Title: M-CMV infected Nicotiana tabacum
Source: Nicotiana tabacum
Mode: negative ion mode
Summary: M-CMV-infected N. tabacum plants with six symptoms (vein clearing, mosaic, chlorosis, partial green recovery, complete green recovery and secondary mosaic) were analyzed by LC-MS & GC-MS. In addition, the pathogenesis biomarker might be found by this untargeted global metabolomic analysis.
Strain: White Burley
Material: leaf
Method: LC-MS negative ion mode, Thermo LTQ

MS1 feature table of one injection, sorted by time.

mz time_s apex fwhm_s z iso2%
653.1 310 8.7e2 4 - -
728.7 310 8.5e2 10 - -
662.7 310 8.4e2 2 - -
543.6 310 7.6e2 5 - -
249.3 310 4.6e3 2 - -
903.0 310 1.5e3 4 - -
535.6 310 1.0e3 7 - -
864.0 310 8.2e2 3 - -
841.6 311 1.8e3 4 - -
535.3 311 1.3e3 5 - -
111.0 311 1.3e3 6 - -
487.5 311 1.1e3 7 - -
582.2 311 1.1e3 6 - -
170.2 311 9.8e2 5 - -
637.6 311 8.9e2 3 - -
304.4 311 7.4e2 22 - -
268.4 311 3.5e3 2 - -
411.3 311 2.9e3 2 - -
613.5 311 2.7e3 2 - -
363.3 311 2.1e3 4 - -
629.5 311 2.0e3 3 1 -
930.0 311 1.4e3 3 - -
547.5 311 1.2e3 9 - -
479.4 311 1.1e3 18 - -
499.3 311 9.6e2 5 - -
564.6 311 8.8e2 6 - -
432.5 311 8.4e2 7 - -
490.5 311 7.7e2 6 - -
393.2 312 4.1e3 6 - -
380.5 312 2.9e3 4 - -
390.5 312 1.1e3 11 - -
480.4 312 9.9e2 6 - -
570.1 312 7.6e2 3 - -
921.6 312 3.8e3 4 - -
324.4 312 3.1e3 2 - -
901.9 312 1.6e3 5 - -
118.1 312 1.4e3 9 - -
668.8 312 1.3e3 5 - -
865.6 312 1.1e3 4 - -
790.4 312 1.1e3 5 - -
802.0 312 1.0e3 2 - -
212.2 312 1.0e3 10 - -
674.7 312 9.2e2 8 - -
258.4 312 9.0e2 4 - -
244.2 312 8.9e2 6 - -
691.4 313 5.9e3 2 1 -
301.3 313 3.5e3 3 - -
661.9 313 1.5e3 3 - -
556.5 313 1.4e3 5 - -
747.8 313 1.2e3 7 - -
796.3 313 1.1e3 12 - -
453.4 313 1.0e3 15 - -
917.4 313 8.2e2 9 - -
462.6 313 7.3e2 3 - -
775.5 313 6.8e3 2 - -
395.3 313 6.4e3 2 - -
808.2 313 5.4e3 4 - -
777.9 313 3.7e3 5 1 -
290.3 313 2.3e3 2 - -
840.1 313 1.9e3 10 - -
581.3 313 1.4e3 2 - -
695.4 313 1.2e3 4 - -
770.9 313 9.8e2 3 - -
527.4 313 9.3e2 8 - -
730.7 313 8.4e2 3 - -
604.4 313 7.7e2 3 - -
278.3 313 3.6e3 4 - -
697.2 313 2.6e3 3 - -
575.1 313 1.2e3 2 - -
681.7 313 8.7e2 6 - -
285.4 314 5.1e3 2 - -
320.6 314 5.0e3 2 - -
362.4 314 1.5e3 15 - -
549.4 314 1.2e3 4 - -
671.3 314 1.2e3 7 - -
426.6 314 9.6e2 5 - -
341.4 314 5.8e3 2 - -
763.5 314 3.8e3 11 - -
643.2 314 3.7e3 2 1 -
391.4 314 2.2e3 7 - -
678.4 314 1.1e3 4 - -
402.4 314 1.1e3 6 - -
765.5 314 9.4e2 13 - -
563.6 314 7.9e2 5 - -
221.3 315 4.3e3 2 - -
537.3 315 3.9e3 3 1 -
369.4 315 3.4e3 4 - -
667.3 315 3.3e3 3 - -
683.7 315 2.6e3 5 1 -
211.2 315 2.4e3 8 - -
690.9 315 1.7e3 3 - -
837.3 315 1.7e3 7 - -
431.3 315 1.6e3 9 - -
401.6 315 1.5e3 4 - -
493.4 315 9.0e2 4 - -
178.3 315 2.2e3 8 - -
636.7 315 1.8e3 3 - -
879.6 315 1.6e3 8 - -
566.7 315 1.5e3 5 - -
810.4 315 1.1e3 4 - -
210.2 315 1.0e3 4 - -
840.8 315 8.3e2 3 - -
698.5 316 4.7e3 4 - -
398.3 316 3.8e3 8 - -
465.5 316 2.2e3 6 - -
779.5 316 1.9e3 6 - -
590.8 316 1.9e3 4 - -
529.3 316 1.6e3 4 - -
651.7 316 1.5e3 3 - -
354.4 316 1.5e3 4 - -
388.4 316 1.4e3 6 - -
492.5 316 1.0e3 6 - -
631.3 316 8.6e2 2 - -
384.7 316 5.4e3 3 - -
282.5 316 4.3e3 13 - -
338.5 316 3.1e3 1 - -
428.4 316 2.2e3 4 - -
803.0 316 1.9e3 3 - -
889.3 316 1.6e3 5 - -
170.1 316 7.7e2 4 - -
675.0 317 3.2e3 4 - -
456.6 317 2.4e3 3 - -
625.1 317 2.3e3 3 - -
504.6 317 1.7e3 3 - -
438.6 317 1.0e3 4 - -
766.6 317 9.6e2 5 - -
855.7 317 5.3e3 3 - -
268.5 317 3.9e3 2 - -
415.2 317 2.8e3 10 - -
792.9 317 1.8e3 4 - -
274.3 317 1.7e3 2 - -
467.4 317 1.7e3 7 - -
507.3 317 1.6e3 7 - -
686.4 317 8.8e2 5 - -
515.5 317 8.1e2 7 - -
807.6 318 4.3e3 4 - -
308.4 318 3.4e3 4 - -
383.4 318 2.9e3 5 - -
886.3 318 2.4e3 5 - -
669.2 318 1.7e3 6 - -
780.2 318 1.3e3 7 - -
259.3 318 1.1e3 7 - -
233.3 318 5.2e3 2 - -
778.4 318 4.4e3 6 - -
379.2 318 2.9e3 4 - -
929.5 318 1.9e3 5 - -
699.6 318 1.7e3 3 - -
423.4 318 1.5e3 8 - -
865.0 318 8.8e2 4 - -
349.2 318 5.3e3 2 - -
306.3 318 3.3e3 3 - -
596.9 318 3.0e3 2 - -
382.7 318 2.1e3 2 - -
670.7 318 1.9e3 5 - -
626.0 318 1.7e3 4 - -
396.4 318 1.6e3 4 - -
608.8 318 1.5e3 3 - -
743.9 318 1.5e3 5 - -
463.4 318 1.1e3 7 - -
657.1 319 5.1e3 2 - -
881.5 319 4.7e3 1 - -
681.1 319 4.6e3 2 1 -
705.1 319 4.4e3 3 1 -
352.7 319 3.9e3 4 - -
816.7 319 3.4e3 2 - -
956.7 319 2.3e3 3 - -
629.0 319 1.3e3 5 - -
882.2 319 4.5e3 8 - -
392.4 319 4.4e3 7 - -
774.7 319 2.2e3 2 - -
156.5 319 2.0e3 4 - -
286.4 319 1.7e3 7 - -
408.3 319 1.6e3 15 - -
695.2 319 1.5e3 5 - -
780.9 319 1.4e3 4 - -
742.6 319 1.1e3 3 - -
235.2 320 4.9e3 2 - -
221.2 320 4.4e3 3 - -
237.3 320 4.0e3 1 - -
596.0 320 2.5e3 6 - -
207.2 320 2.5e3 5 - -
439.5 320 2.2e3 8 - -
485.5 320 1.3e3 5 - -
623.8 320 1.0e3 3 - -
776.7 320 6.7e3 4 - -
616.9 320 4.2e3 3 - -
817.6 320 4.2e3 11 - -
823.4 320 3.0e3 6 - -
713.6 320 2.8e3 4 - -
613.0 320 2.2e3 3 - -
894.3 320 2.2e3 3 - -
850.4 320 2.2e3 3 - -
585.5 320 2.1e3 3 - -
431.6 320 1.5e3 3 - -
292.4 321 4.9e3 3 - -
866.4 321 4.4e3 8 - -
730.9 321 4.1e3 2 - -
672.9 321 4.0e3 3 - -
733.7 321 3.6e3 3 - -
644.0 321 3.3e3 5 - -
449.5 321 3.2e3 2 - -
766.3 321 3.1e3 4 - -
970.7 321 2.7e3 3 - -
479.6 321 2.2e3 4 - -
840.0 321 1.9e3 5 - -
471.6 321 1.8e3 4 - -
523.4 321 1.7e3 6 - -
787.9 321 1.7e3 3 - -
514.9 321 1.6e3 6 - -
880.1 321 6.0e3 4 - -
672.4 321 3.0e3 4 - -
608.4 321 2.2e3 4 - -
641.4 321 2.2e3 3 - -
370.5 321 2.1e3 7 - -
391.2 321 2.1e3 5 - -
891.3 321 1.8e3 6 - -
626.8 321 1.7e3 4 - -
360.5 321 4.8e3 7 - -
305.4 321 4.4e3 4 - -
361.3 321 3.9e3 3 - -
144.3 321 3.6e3 5 - -
631.4 321 3.3e3 4 - -
509.2 321 3.1e3 3 - -
383.1 321 3.1e3 2 - -
203.0 321 2.7e3 2 - -
828.5 321 2.6e3 5 - -
443.4 321 1.4e3 5 - -
945.1 321 1.1e3 4 - -
263.3 322 6.3e3 3 - -
113.0 322 4.1e3 47 - -
182.2 322 2.3e3 54 - -
855.6 322 5.9e3 3 - -
657.6 322 5.0e3 8 - -
395.3 322 4.9e3 4 - -
656.6 322 4.1e3 2 - -
655.0 322 3.2e3 3 - -
762.7 322 2.9e3 4 - -
757.2 322 2.5e3 7 - -
768.8 322 2.4e3 4 - -
474.5 322 2.3e3 4 - -
178.4 322 2.3e3 3 - -
617.8 322 2.2e3 5 - -
377.4 322 1.5e3 2 - -
578.6 323 4.6e3 3 - -
432.5 323 3.7e3 4 - -
756.4 323 3.2e3 3 - -
175.1 323 2.3e3 25 - -
622.8 323 2.2e3 4 - -
118.2 323 1.3e3 3 - -
434.6 323 1.3e3 11 - -
85.0 323 1.2e3 3 - -
619.8 323 6.6e3 3 - -
872.8 323 3.0e3 6 - -
275.3 323 2.0e3 5 - -
697.7 323 1.8e3 3 - -
714.8 323 1.7e3 4 - -
264.4 323 1.5e3 6 - -
209.2 323 1.4e3 4 - -
200.4 323 1.3e3 5 - -
887.1 324 6.7e3 5 - -
421.4 324 6.1e3 3 - -
282.4 324 4.6e3 5 - -
903.9 324 3.8e3 15 1 -
764.3 324 3.6e3 9 - -
680.3 324 2.8e3 2 - -
773.0 324 2.4e3 5 - -
696.7 324 1.5e3 3 - -
929.0 324 1.5e3 4 - -
658.6 324 5.9e3 6 - -
807.6 324 5.7e3 6 - -
641.7 324 5.0e3 4 - -
314.4 324 4.5e3 2 - -
352.4 324 4.4e3 3 - -
814.4 324 4.0e3 2 - -
867.4 324 3.9e3 3 - -
779.7 324 3.6e3 5 - -
393.7 324 2.6e3 3 - -
931.5 324 2.1e3 3 - -
384.5 324 1.8e3 5 - -
632.0 324 1.5e3 6 - -
896.0 324 1.3e3 3 - -
600.4 324 6.6e3 1 - -
771.7 324 5.6e3 2 - -
880.1 324 5.6e3 10 - -
773.7 324 5.2e3 9 - -
586.6 324 5.2e3 2 - -
351.4 324 4.4e3 3 - -
889.4 324 3.8e3 5 - -
320.5 324 3.6e3 4 - -
598.6 324 2.9e3 5 - -
361.5 324 2.7e3 4 - -
391.7 324 2.3e3 7 - -
378.4 324 1.6e3 2 - -
457.4 324 1.5e3 5 - -
816.5 325 6.2e3 5 - -
886.2 325 4.9e3 12 - -
482.5 325 2.7e3 2 - -
383.4 325 2.5e3 7 - -
750.8 325 2.3e3 2 - -
684.0 325 1.7e3 3 - -
487.5 325 1.7e3 6 - -
901.2 325 1.5e3 3 - -
971.9 325 1.2e3 4 - -
392.8 325 6.0e3 12 - -
866.1 325 4.8e3 6 - -
872.3 325 4.4e3 3 - -
371.1 325 4.2e3 2 - -
795.4 325 3.9e3 6 1 -
698.7 325 3.7e3 3 - -
746.7 325 3.6e3 11 1 -
728.8 325 2.7e3 5 - -
338.6 325 2.7e3 8 - -
223.2 325 2.5e3 11 - -
583.3 325 2.1e3 5 - -
733.7 325 1.9e3 2 - -
483.4 325 1.8e3 2 - -
943.7 325 1.8e3 3 1 -
156.2 325 1.7e3 6 - -
608.9 326 6.0e3 10 - -
869.3 326 5.7e3 15 - -
830.4 326 4.0e3 8 - -
464.2 326 3.3e3 5 - -
553.6 326 2.1e3 2 - -
722.8 326 2.0e3 2 - -
581.2 326 1.9e3 4 - -
742.6 326 1.7e3 4 - -
286.3 326 5.0e3 2 - -
579.4 326 4.5e3 3 1 -
726.6 326 4.3e3 3 - -
409.0 326 4.2e3 3 - -
465.6 326 3.2e3 7 - -
837.4 326 2.9e3 5 - -
930.0 326 2.7e3 5 - -
358.3 326 2.0e3 5 - -
854.1 326 2.0e3 3 - -
840.3 326 1.8e3 3 - -
770.8 326 3.7e3 6 - -
768.7 326 3.5e3 10 1 -
666.8 326 3.3e3 5 - -
890.4 326 3.2e3 4 - -
626.8 326 2.9e3 5 - -
673.1 326 2.5e3 2 - -
349.4 326 2.5e3 3 - -
904.9 326 2.1e3 4 - -
80.9 326 1.6e3 8 - -
680.6 327 3.5e3 2 - -
385.4 327 3.4e3 10 - -
523.5 327 2.7e3 3 - -
732.8 327 2.4e3 11 - -
368.6 327 2.2e3 5 - -
197.2 327 2.1e3 8 - -
878.8 327 2.1e3 6 - -
582.3 327 1.7e3 6 - -
588.4 327 1.2e3 3 - -
294.4 327 5.1e3 2 - -
885.3 327 5.0e3 22 - -
527.5 327 4.3e3 3 - -
335.4 327 3.4e3 5 - -
707.7 327 2.7e3 5 - -
529.6 327 2.5e3 4 - -
435.5 327 2.4e3 3 - -
811.0 327 1.5e3 6 - -
382.6 327 1.3e3 3 - -
172.3 328 3.4e3 10 - -
116.0 328 2.2e3 4 - -
160.3 328 1.7e3 5 - -
193.1 328 1.2e3 3 - -
628.6 328 3.1e3 6 - -
682.2 328 2.6e3 4 - -
891.2 328 2.2e3 2 - -
180.1 328 2.1e3 5 - -
705.8 328 2.0e3 2 - -
457.6 328 1.9e3 6 - -
724.7 328 1.7e3 8 - -
783.6 328 9.6e2 4 - -
681.6 329 4.9e3 5 - -
590.8 329 4.8e3 19 - -
455.3 329 4.6e3 3 - -
831.0 329 4.2e3 2 - -
625.7 329 3.9e3 3 - -
643.6 329 3.8e3 3 - -
683.6 329 3.6e3 4 - -
686.8 329 2.4e3 5 - -
752.7 329 2.4e3 4 - -
198.2 329 2.1e3 2 - -
421.6 329 2.0e3 4 - -
207.1 329 1.4e3 3 - -
365.4 329 1.2e3 5 - -
434.4 329 6.5e3 3 - -
633.8 329 5.1e3 7 - -
691.5 329 3.7e3 2 - -
688.6 329 3.4e3 7 - -
226.3 329 3.0e3 9 - -
690.5 329 2.3e3 5 - -
706.7 329 2.2e3 4 - -
94.1 329 1.9e3 4 - -
503.7 329 1.5e3 3 - -
735.1 329 1.2e3 4 - -
695.5 329 5.8e3 3 1 -
270.4 329 5.3e3 4 - -
